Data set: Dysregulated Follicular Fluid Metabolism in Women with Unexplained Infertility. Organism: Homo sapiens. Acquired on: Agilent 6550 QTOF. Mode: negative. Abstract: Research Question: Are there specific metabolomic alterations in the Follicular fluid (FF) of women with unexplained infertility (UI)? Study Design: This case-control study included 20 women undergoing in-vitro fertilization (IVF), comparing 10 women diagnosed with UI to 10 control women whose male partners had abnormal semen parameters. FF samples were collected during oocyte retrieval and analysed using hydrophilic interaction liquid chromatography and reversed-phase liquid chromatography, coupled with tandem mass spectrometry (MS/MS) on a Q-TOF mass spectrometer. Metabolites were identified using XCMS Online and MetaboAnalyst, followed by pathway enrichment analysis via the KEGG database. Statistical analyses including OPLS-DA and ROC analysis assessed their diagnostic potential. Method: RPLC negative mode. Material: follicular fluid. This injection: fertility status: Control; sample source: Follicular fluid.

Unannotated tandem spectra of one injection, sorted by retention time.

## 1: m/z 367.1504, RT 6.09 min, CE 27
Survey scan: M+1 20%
MAJOR (above 33% of base peak)	367.149
MINOR (below 8%)	352.133, 352.031, 351.976, 351.109, 348.979, 346.932, 328.965, 318.981, 310.985, 310.961, 306.147, 302.914, 298.938, 298.879, 288.166, 287.157, 282.976, 281.035, 280.986, 271.039, 244.964, 244.943, 242.071, 238.944, 221.085, 215.994, 195.043, 194.980, 182.995, 164.974, 155.811, 146.978

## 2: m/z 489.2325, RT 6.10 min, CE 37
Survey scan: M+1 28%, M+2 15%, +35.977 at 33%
MAJOR (above 33% of base peak)	177.028, 143.041
MODERATE (8-33%)	160.839, 120.006
MINOR (below 8%)	390.961, 367.156, 356.953, 347.198, 342.975, 326.996, 324.966, 316.995, 290.967, 238.986, 229.956, 228.981, 182.982, 181.022, 178.026, 177.953, 162.831, 162.816, 160.991, 159.987, 149.054, 148.044, 144.045, 144.030, 140.992, 136.977, 134.046, 133.031, 131.037, 113.021, 112.982, 105.066

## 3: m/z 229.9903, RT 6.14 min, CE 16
MAJOR (above 33% of base peak)	229.989, 162.010, 161.010
MODERATE (8-33%)	213.863, 211.868, 210.971, 209.986, 209.966, 204.988, 202.990, 195.895, 193.902, 190.986, 190.965, 189.942, 189.865, 187.862, 186.866, 185.863, 180.985, 178.983, 178.013, 170.864, 168.868, 161.987, 151.892, 150.021, 149.893, 147.011, 143.864, 143.008, 141.864, 141.005, 140.958, 116.993, 115.025

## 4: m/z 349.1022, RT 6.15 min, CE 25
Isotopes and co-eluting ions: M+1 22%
MAJOR (above 33% of base peak)	349.103, 271.163, 269.148
MODERATE (8-33%)	335.007, 333.999, 319.019, 306.063, 291.007, 272.164, 270.152, 270.127, 215.004
MINOR (below 8%)	334.953, 330.983, 328.979, 318.982, 313.992, 306.015, 292.046, 291.037, 288.999, 287.036, 287.015, 272.124, 271.024, 267.002, 266.985, 264.986, 251.977, 250.037, 239.003, 216.982, 213.997, 194.989, 130.988, 113.092

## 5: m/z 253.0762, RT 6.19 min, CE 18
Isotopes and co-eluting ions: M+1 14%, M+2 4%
MAJOR (above 33% of base peak)	253.076, 219.841, 201.830
MODERATE (8-33%)	217.844, 214.970, 202.827, 146.861, 145.980, 132.078, 128.982
MINOR (below 8%)	237.063, 236.991, 233.856, 232.928, 223.080, 220.840, 219.809, 209.184, 203.825, 193.149, 192.905, 191.057, 190.029, 183.053, 182.873, 180.951, 178.977, 175.029, 168.988, 166.989, 151.021, 150.037, 150.008, 146.975, 128.891, 122.950

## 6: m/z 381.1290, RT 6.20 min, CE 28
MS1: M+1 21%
MAJOR (above 33% of base peak)	229.990
MODERATE (8-33%)	381.128, 302.174, 301.174, 301.150, 286.149, 231.989, 209.985, 161.988, 161.011
MINOR (below 8%)	347.213, 345.196, 345.171, 322.980, 302.980, 301.211, 300.954, 297.168, 287.157, 286.107, 284.976, 280.972, 274.990, 266.980, 230.991, 214.986, 210.991, 209.968, 206.979, 178.972, 162.015, 160.991, 146.983, 129.003, 115.024, 109.055

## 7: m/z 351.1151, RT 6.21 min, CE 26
MAJOR (above 33% of base peak)	351.119, 271.163, 215.003
MODERATE (8-33%)	337.004, 335.999, 321.008, 310.984, 290.981, 272.164, 272.123, 269.150, 266.970, 216.983, 213.970
MINOR (below 8%)	316.010, 291.036, 290.943, 278.951, 273.174, 268.988, 267.982, 266.954, 246.963, 242.939, 240.988, 237.087, 213.995, 210.991, 204.982, 200.937, 195.041, 183.080, 155.986, 146.996, 145.018, 136.069

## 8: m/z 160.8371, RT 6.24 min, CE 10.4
MAJOR (above 33% of base peak)	160.834
MODERATE (8-33%)	143.863, 118.906, 118.016

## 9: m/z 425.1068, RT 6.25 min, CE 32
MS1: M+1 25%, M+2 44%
MAJOR (above 33% of base peak)	368.152, 367.149
MODERATE (8-33%)	370.171, 369.159
MINOR (below 8%)	369.098, 368.070, 367.989, 367.214, 365.001, 356.044, 344.973, 338.925, 334.973, 320.943, 318.975, 311.209, 308.973, 296.968, 288.985, 284.995, 283.985, 278.972, 275.979, 261.026, 232.980, 212.958, 192.946, 188.993, 180.978, 166.831, 154.990, 143.008, 141.876, 125.079, 118.990, 105.007

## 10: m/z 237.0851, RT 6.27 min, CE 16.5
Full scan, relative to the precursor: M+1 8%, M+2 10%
MAJOR (above 33% of base peak)	237.084
MINOR (below 8%)	220.950, 218.991, 218.965, 216.985, 216.959, 211.071, 202.911, 201.831, 201.817, 195.094, 195.063, 194.897, 192.909, 190.023, 180.956, 178.988, 177.017, 170.987, 169.867, 167.137, 163.008, 159.922, 159.028, 151.111, 151.012, 149.020, 148.995, 147.993, 146.857, 143.892, 140.992, 135.001, 128.862, 117.008, 106.975

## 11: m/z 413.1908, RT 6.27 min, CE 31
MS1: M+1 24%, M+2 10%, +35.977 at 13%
MAJOR (above 33% of base peak)	413.193
MODERATE (8-33%)	306.974
MINOR (below 8%)	352.945, 348.984, 340.971, 336.211, 328.963, 324.911, 308.977, 290.985, 290.948, 289.948, 286.947, 274.987, 272.986, 270.960, 268.978, 252.993, 250.977, 244.978, 240.983, 238.993, 228.986, 228.964, 204.956, 200.948, 182.830, 170.984, 170.958, 162.997, 160.836, 154.986, 130.987, 118.022, 112.979, 101.018

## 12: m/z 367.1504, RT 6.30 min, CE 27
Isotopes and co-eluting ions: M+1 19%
MAJOR (above 33% of base peak)	367.150
MINOR (below 8%)	352.028, 351.121, 328.978, 308.999, 308.974, 306.916, 300.978, 298.932, 293.088, 291.052, 289.841, 287.153, 277.996, 271.016, 257.070, 254.980, 241.952, 216.976, 214.959, 206.979, 164.834, 140.950

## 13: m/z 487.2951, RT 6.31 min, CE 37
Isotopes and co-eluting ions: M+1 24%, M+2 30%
MAJOR (above 33% of base peak)	143.041
MODERATE (8-33%)	429.189, 375.272, 369.167, 367.151, 364.991, 347.196, 306.974, 294.968, 278.039, 263.007, 238.966, 177.022, 172.880, 170.887, 149.049, 133.042, 126.994, 120.011, 119.996
MINOR (below 8%)	440.011, 373.023, 368.143, 355.990, 304.000, 302.961, 295.955, 257.070, 200.015, 177.997, 170.858, 160.988, 160.837, 131.032, 130.993, 112.980

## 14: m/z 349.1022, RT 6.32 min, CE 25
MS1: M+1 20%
MAJOR (above 33% of base peak)	349.103, 335.008, 271.164, 269.149
MODERATE (8-33%)	336.006, 334.004, 333.946, 319.017, 306.059, 291.039, 290.979, 287.040, 270.147, 215.005
MINOR (below 8%)	328.976, 320.026, 318.973, 318.006, 310.986, 304.930, 292.042, 290.015, 286.992, 285.971, 272.165, 272.129, 272.109, 269.088, 267.006, 258.010, 250.038, 244.997, 183.038, 159.031, 106.060, 104.991

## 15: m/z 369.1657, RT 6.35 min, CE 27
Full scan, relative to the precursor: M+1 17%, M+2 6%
MAJOR (above 33% of base peak)	369.165
MINOR (below 8%)	348.912, 340.934, 332.930, 324.942, 304.925, 300.990, 296.866, 291.796, 290.980, 290.835, 282.929, 280.930, 280.832, 266.961, 266.946, 260.158, 259.056, 251.120, 244.994, 242.960, 241.989, 234.994, 233.991, 229.022, 228.985, 227.989, 211.047, 198.992, 196.994, 195.169, 192.982, 163.070, 148.982, 108.988, 104.998

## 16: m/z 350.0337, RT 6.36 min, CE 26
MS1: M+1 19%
MAJOR (above 33% of base peak)	335.010, 334.003, 306.058, 291.042, 271.162
MODERATE (8-33%)	350.033, 336.010, 335.986, 333.951, 320.027, 319.009, 318.987, 307.067, 307.043, 292.037, 290.980, 287.045, 287.009, 286.987, 280.000, 272.168, 272.150, 272.115, 270.153, 270.125, 269.150, 269.014, 234.984, 215.005, 214.988, 188.994, 168.007, 159.017, 146.997, 128.896, 112.974

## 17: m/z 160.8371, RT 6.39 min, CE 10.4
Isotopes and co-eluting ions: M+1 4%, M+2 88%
MAJOR (above 33% of base peak)	160.835, 113.010
MODERATE (8-33%)	148.057, 147.990, 144.921, 125.854, 118.988, 116.910, 112.004

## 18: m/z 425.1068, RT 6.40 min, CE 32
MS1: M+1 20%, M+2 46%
MAJOR (above 33% of base peak)	367.150
MODERATE (8-33%)	370.168, 369.160, 369.093, 368.147, 367.089
MINOR (below 8%)	370.096, 355.965, 352.937, 342.904, 340.966, 328.972, 324.979, 304.985, 290.965, 272.986, 234.962, 208.982, 179.802, 160.834, 148.997, 142.991, 135.020, 112.894

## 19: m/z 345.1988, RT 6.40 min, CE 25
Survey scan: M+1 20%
MAJOR (above 33% of base peak)	345.199, 299.192, 269.146
MODERATE (8-33%)	300.195, 283.160
MINOR (below 8%)	334.005, 328.977, 328.939, 306.976, 306.927, 304.991, 303.072, 301.213, 285.174, 285.012, 284.164, 280.973, 278.978, 271.148, 269.098, 266.002, 260.988, 256.976, 247.168, 246.969, 243.027, 227.140, 225.103, 210.007, 208.998, 199.995, 156.046, 150.997, 150.012, 129.052, 106.978

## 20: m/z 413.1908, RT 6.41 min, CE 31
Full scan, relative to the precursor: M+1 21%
MAJOR (above 33% of base peak)	413.191
MODERATE (8-33%)	328.975
MINOR (below 8%)	376.980, 354.961, 353.978, 345.176, 326.984, 316.965, 316.921, 311.028, 306.975, 296.975, 293.003, 284.989, 278.999, 264.996, 260.972, 250.972, 250.955, 242.980, 228.980, 228.951, 226.991, 216.981, 216.967, 206.984, 205.004, 189.026, 182.018, 159.986, 134.979, 132.974, 130.949, 116.992, 116.921, 108.981

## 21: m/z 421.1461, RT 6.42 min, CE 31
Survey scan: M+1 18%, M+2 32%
MAJOR (above 33% of base peak)	367.150
MODERATE (8-33%)	334.005, 298.988, 278.974
MINOR (below 8%)	344.976, 342.955, 337.008, 336.971, 334.967, 326.979, 322.981, 318.983, 295.010, 292.932, 266.983, 264.980, 260.956, 256.980, 254.958, 247.983, 230.961, 226.980, 217.006, 186.954, 180.989, 166.829, 163.045, 162.834, 160.840, 160.008, 150.013, 135.996, 122.982, 117.058, 116.038, 110.960

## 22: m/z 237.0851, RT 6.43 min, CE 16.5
MAJOR (above 33% of base peak)	237.084
MODERATE (8-33%)	153.984, 144.866, 137.113, 135.015, 106.977
MINOR (below 8%)	219.986, 218.986, 218.823, 217.987, 216.990, 216.970, 208.077, 208.030, 207.059, 207.035, 203.818, 199.007, 196.965, 194.052, 192.987, 190.985, 190.960, 173.907, 156.949, 154.048, 146.980, 137.122, 136.004, 130.984, 128.991, 128.975, 124.961, 116.917, 104.992, 101.934

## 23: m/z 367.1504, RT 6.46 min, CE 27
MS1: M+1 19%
MAJOR (above 33% of base peak)	367.150
MINOR (below 8%)	349.941, 346.967, 336.962, 328.971, 288.165, 281.991, 278.979, 259.066, 252.977, 246.971, 164.827, 162.996, 155.829, 106.948, 100.041

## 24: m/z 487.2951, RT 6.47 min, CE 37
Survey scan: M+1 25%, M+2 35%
MAJOR (above 33% of base peak)	143.041
MODERATE (8-33%)	380.936, 371.170, 370.171, 370.016, 369.153, 367.150, 354.961, 347.200, 347.068, 333.039, 302.964, 294.954, 278.984, 274.989, 258.996, 244.005, 240.945, 237.010, 232.997, 226.987, 221.958, 202.990, 178.967, 177.030, 177.008, 170.880, 168.064, 160.835, 150.063, 149.058, 132.937, 131.039, 120.010, 112.971, 111.077

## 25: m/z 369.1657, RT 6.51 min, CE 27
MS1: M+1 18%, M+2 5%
MAJOR (above 33% of base peak)	369.167
MINOR (below 8%)	355.092, 353.135, 332.962, 328.935, 304.978, 284.960, 280.979, 261.083, 258.183, 255.988, 250.965, 243.990, 228.980, 205.145, 186.046, 184.917, 183.049, 118.983

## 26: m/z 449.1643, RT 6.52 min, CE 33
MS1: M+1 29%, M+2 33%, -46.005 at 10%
MAJOR (above 33% of base peak)	406.137, 388.925, 368.973, 346.958, 342.941, 328.934, 316.957, 308.964, 303.005, 302.982, 292.993, 292.974, 287.193, 287.174, 284.979, 282.978, 278.977, 268.979, 265.025, 264.980, 262.971, 252.978, 246.990, 237.010, 226.983, 216.981, 215.000, 209.039, 204.983, 192.958, 135.044, 128.868, 125.000, 123.854, 116.995, 112.965

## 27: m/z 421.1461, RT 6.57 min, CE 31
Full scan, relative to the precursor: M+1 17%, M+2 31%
MAJOR (above 33% of base peak)	367.149, 367.127
MODERATE (8-33%)	401.977, 367.092, 362.983, 361.028, 353.978, 352.016, 316.951, 300.984, 298.988, 295.169, 286.955, 284.984, 278.963, 262.965, 252.955, 248.970, 234.999, 229.001, 228.029, 207.034, 141.074, 118.967, 110.019
MINOR (below 8%)	385.170, 340.977, 337.150, 334.954, 322.986, 290.907, 276.987, 244.999, 242.022, 237.068, 233.039

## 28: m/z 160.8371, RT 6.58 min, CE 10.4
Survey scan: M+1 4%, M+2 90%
MAJOR (above 33% of base peak)	160.836
MODERATE (8-33%)	136.903, 125.869, 119.043, 118.999, 118.019
MINOR (below 8%)	143.859, 116.891

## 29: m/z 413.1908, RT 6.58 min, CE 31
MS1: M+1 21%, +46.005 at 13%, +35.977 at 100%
MAJOR (above 33% of base peak)	413.190
MODERATE (8-33%)	195.019
MINOR (below 8%)	394.999, 373.945, 369.159, 356.970, 345.208, 328.978, 317.000, 308.988, 306.964, 290.977, 290.963, 288.989, 288.942, 284.966, 274.985, 272.991, 268.978, 268.958, 266.954, 255.181, 240.984, 228.985, 224.993, 223.014, 220.979, 210.976, 201.012, 182.017, 172.907, 164.818, 162.969, 160.832, 141.005, 119.995

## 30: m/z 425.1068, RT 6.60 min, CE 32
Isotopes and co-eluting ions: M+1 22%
MAJOR (above 33% of base peak)	369.164, 367.149
MODERATE (8-33%)	370.167, 368.153
MINOR (below 8%)	404.957, 370.103, 318.956, 308.944, 298.952, 292.950, 290.998, 282.976, 267.001, 252.947, 228.985, 158.840
